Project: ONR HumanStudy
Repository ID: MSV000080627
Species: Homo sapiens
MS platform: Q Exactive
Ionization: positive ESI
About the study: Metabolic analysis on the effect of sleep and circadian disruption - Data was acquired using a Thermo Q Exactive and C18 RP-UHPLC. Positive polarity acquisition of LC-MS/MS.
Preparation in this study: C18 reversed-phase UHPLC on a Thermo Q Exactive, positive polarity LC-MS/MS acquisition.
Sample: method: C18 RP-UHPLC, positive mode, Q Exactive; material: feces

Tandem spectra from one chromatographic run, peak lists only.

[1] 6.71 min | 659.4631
strong (>30%): 659.462
medium (5-30%): 89.060 252.878 419.261 564.215

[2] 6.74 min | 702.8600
strong (>30%): 90.976 158.964 226.951
medium (5-30%): 226.931 294.939 362.931
weak (<5%): 91.058 227.957 355.075 654.236

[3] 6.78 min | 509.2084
strong (>30%): 90.976 327.226 373.232
medium (5-30%): 158.965 328.235 374.242
weak (<5%): 52.052 66.092 85.112

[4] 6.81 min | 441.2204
strong (>30%): 90.976 327.226 373.233
medium (5-30%): 59.061 158.965 328.229 374.243
weak (<5%): 59.050 73.029 186.093

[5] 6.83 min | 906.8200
strong (>30%): 90.977 158.964 226.951
medium (5-30%): 294.942 362.932 412.121
weak (<5%): 54.974 88.963

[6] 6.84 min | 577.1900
strong (>30%): 90.977 327.226 373.233
medium (5-30%): 217.161 328.234 343.225 374.242 418.978 446.992 473.060

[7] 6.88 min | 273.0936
strong (>30%): 273.094
weak (<5%): 90.977 111.081 118.972 150.104 201.166 203.145 205.049 233.079 256.264

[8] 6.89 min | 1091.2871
strong (>30%): 91.057 237.079 357.073
medium (5-30%): 73.048 239.078 287.009 299.066 300.065 301.063 355.074

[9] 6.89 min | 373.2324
strong (>30%): 90.977 327.226
medium (5-30%): 327.192 328.236 373.238
weak (<5%): 158.965 209.952 243.302

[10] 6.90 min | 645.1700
strong (>30%): 90.976 327.226 373.232
medium (5-30%): 100.873 158.967 260.100 328.236 374.241 459.491

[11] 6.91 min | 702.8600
strong (>30%): 90.977 158.964 226.951
medium (5-30%): 226.931 294.938 362.932
weak (<5%): 227.957

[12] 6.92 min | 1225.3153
strong (>30%): 91.057 299.061 356.070 357.067
medium (5-30%): 73.047 285.013 301.063 355.076 359.034 361.032

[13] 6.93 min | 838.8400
strong (>30%): 90.976 158.964 226.951
medium (5-30%): 73.029 226.931 294.941 362.928
weak (<5%): 293.962 493.405 624.794

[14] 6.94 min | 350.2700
strong (>30%): 304.260 350.267
medium (5-30%): 90.977 283.092 305.269 311.129 348.114
weak (<5%): 146.942

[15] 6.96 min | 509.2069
strong (>30%): 90.977 327.226 373.232
medium (5-30%): 158.965 328.236 374.243
weak (<5%): 89.061 162.126 344.802 357.223

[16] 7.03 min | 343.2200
strong (>30%): 343.221
medium (5-30%): 90.976 107.968 299.195
weak (<5%): 105.033 221.283 247.232

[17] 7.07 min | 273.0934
strong (>30%): 273.094
medium (5-30%): 150.103
weak (<5%): 62.983 90.977 118.973 174.983 198.024 201.165 203.146 233.078

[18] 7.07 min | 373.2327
strong (>30%): 90.977 327.226
medium (5-30%): 328.229 373.237
weak (<5%): 158.965 170.965 202.830 354.859

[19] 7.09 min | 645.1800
strong (>30%): 90.977 327.226 373.232 374.241
medium (5-30%): 59.050 81.032 158.966 236.289 328.234 441.225

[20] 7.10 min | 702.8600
strong (>30%): 90.977 158.964 226.951
medium (5-30%): 226.931 294.937 362.933
weak (<5%): 159.969 227.956 430.921

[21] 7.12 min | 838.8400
strong (>30%): 90.977 158.964 226.951
medium (5-30%): 294.942 362.932
weak (<5%): 430.919 490.737 490.809 715.558 825.148

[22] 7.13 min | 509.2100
strong (>30%): 90.977 327.226 373.232
medium (5-30%): 328.235 374.243
weak (<5%): 158.966 226.109 253.990 479.499 501.268

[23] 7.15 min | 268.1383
strong (>30%): 73.029 90.977
medium (5-30%): 158.964 195.123
weak (<5%): 69.071 89.060 98.984 132.987 133.087 223.121

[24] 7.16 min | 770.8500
strong (>30%): 90.977 158.964 226.951
medium (5-30%): 226.931 294.938 362.933
weak (<5%): 227.958 430.921 464.860

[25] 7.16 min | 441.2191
strong (>30%): 90.977 327.226 373.233
medium (5-30%): 59.061 158.966 328.235 374.242
weak (<5%): 93.873 136.895 380.920

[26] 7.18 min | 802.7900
strong (>30%): 90.976 158.964 226.951
medium (5-30%): 136.177 294.941 399.873 672.532

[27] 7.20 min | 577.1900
strong (>30%): 90.977 327.227 373.232
medium (5-30%): 73.029 227.780 247.148 328.234 374.242 385.800
weak (<5%): 381.728

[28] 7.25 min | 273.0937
strong (>30%): 273.094
weak (<5%): 88.076 88.977 107.913 129.091 150.103 201.166 203.146 233.081 254.251

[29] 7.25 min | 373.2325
strong (>30%): 90.977 327.226
medium (5-30%): 327.192 328.229 373.236
weak (<5%): 158.966 177.884 177.901 238.908

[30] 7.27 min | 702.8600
strong (>30%): 90.977 158.964 226.951
medium (5-30%): 226.931 294.937 362.933
weak (<5%): 227.957

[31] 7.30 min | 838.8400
strong (>30%): 90.977 158.964 226.951
medium (5-30%): 294.937 362.933 430.918
weak (<5%): 73.029 141.163 227.957 419.887

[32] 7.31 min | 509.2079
strong (>30%): 90.977 327.226 328.230 373.233
medium (5-30%): 158.965 170.965 310.269 374.241
weak (<5%): 57.070 226.954

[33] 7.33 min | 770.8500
strong (>30%): 90.977 158.964 226.951
medium (5-30%): 226.931 294.938 362.933

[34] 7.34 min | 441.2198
strong (>30%): 90.977 327.226 373.233
medium (5-30%): 59.061 158.966 271.157 328.236 374.244
weak (<5%): 73.029 87.045

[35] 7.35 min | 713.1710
strong (>30%): 90.977 327.227 373.232
medium (5-30%): 215.227 226.953 328.234 374.241 509.214 517.223 606.285

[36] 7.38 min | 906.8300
strong (>30%): 90.977 158.964 226.951
medium (5-30%): 294.941 362.932 430.918
weak (<5%): 383.296 387.830 515.947 551.104

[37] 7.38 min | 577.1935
strong (>30%): 90.977 327.226 373.232 374.243
medium (5-30%): 292.330 328.233
weak (<5%): 169.910 342.143

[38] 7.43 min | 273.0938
strong (>30%): 273.094
medium (5-30%): 150.105
weak (<5%): 62.982 78.992 90.977 106.087 185.111 210.828 233.079

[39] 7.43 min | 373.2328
strong (>30%): 90.977 327.226
medium (5-30%): 158.966 328.230 373.235
weak (<5%): 78.878 128.164 238.909 279.326

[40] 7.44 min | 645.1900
strong (>30%): 90.977 327.228 373.232
medium (5-30%): 59.050 226.954 328.233 374.243
weak (<5%): 54.079 131.924 266.882

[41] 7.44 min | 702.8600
strong (>30%): 90.977 158.964 226.951
medium (5-30%): 226.931 294.938 362.926
weak (<5%): 227.957

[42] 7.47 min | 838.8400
strong (>30%): 90.977 158.964 226.951
medium (5-30%): 226.931 294.939 362.933
weak (<5%): 73.029 411.180 430.920 706.612

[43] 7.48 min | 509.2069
strong (>30%): 90.977 327.226 373.232
medium (5-30%): 158.965 328.231 374.235 473.082
weak (<5%): 124.936 410.891 455.425

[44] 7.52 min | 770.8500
strong (>30%): 90.977 158.964 226.951
medium (5-30%): 226.931 227.958 294.938 362.933
weak (<5%): 430.919

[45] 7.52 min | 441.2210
strong (>30%): 90.977 327.226 373.233
medium (5-30%): 59.061 158.966 328.236 374.244
weak (<5%): 73.029 170.967 355.222

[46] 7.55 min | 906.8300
strong (>30%): 90.977 158.964 226.951
medium (5-30%): 294.941 362.932 430.922
weak (<5%): 166.209 251.842 266.127 611.355

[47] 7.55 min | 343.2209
strong (>30%): 343.222
medium (5-30%): 90.977 107.968 299.200
weak (<5%): 132.046 163.077

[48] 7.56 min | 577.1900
strong (>30%): 90.977 327.226 373.232
medium (5-30%): 158.966 328.234 374.241 413.818

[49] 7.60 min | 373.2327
strong (>30%): 90.977 327.226
medium (5-30%): 158.966 328.231 373.238
weak (<5%): 318.381 329.248 358.027

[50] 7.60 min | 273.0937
strong (>30%): 273.094
weak (<5%): 62.982 75.914 87.880 90.977 150.104 189.787 233.079

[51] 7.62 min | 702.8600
strong (>30%): 90.977 158.964 226.951
medium (5-30%): 294.939 362.932
weak (<5%): 226.931 227.958

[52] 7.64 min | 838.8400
strong (>30%): 90.977 158.964 226.951
medium (5-30%): 226.931 294.938 362.925 430.923

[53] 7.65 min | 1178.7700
strong (>30%): 90.977 158.964 226.951
medium (5-30%): 294.943 362.932 430.920
weak (<5%): 69.045 412.377 962.415 1044.310

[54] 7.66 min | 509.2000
strong (>30%): 90.977 327.226 373.233 374.244
medium (5-30%): 158.966 226.955 328.236 437.881
weak (<5%): 96.127 111.919
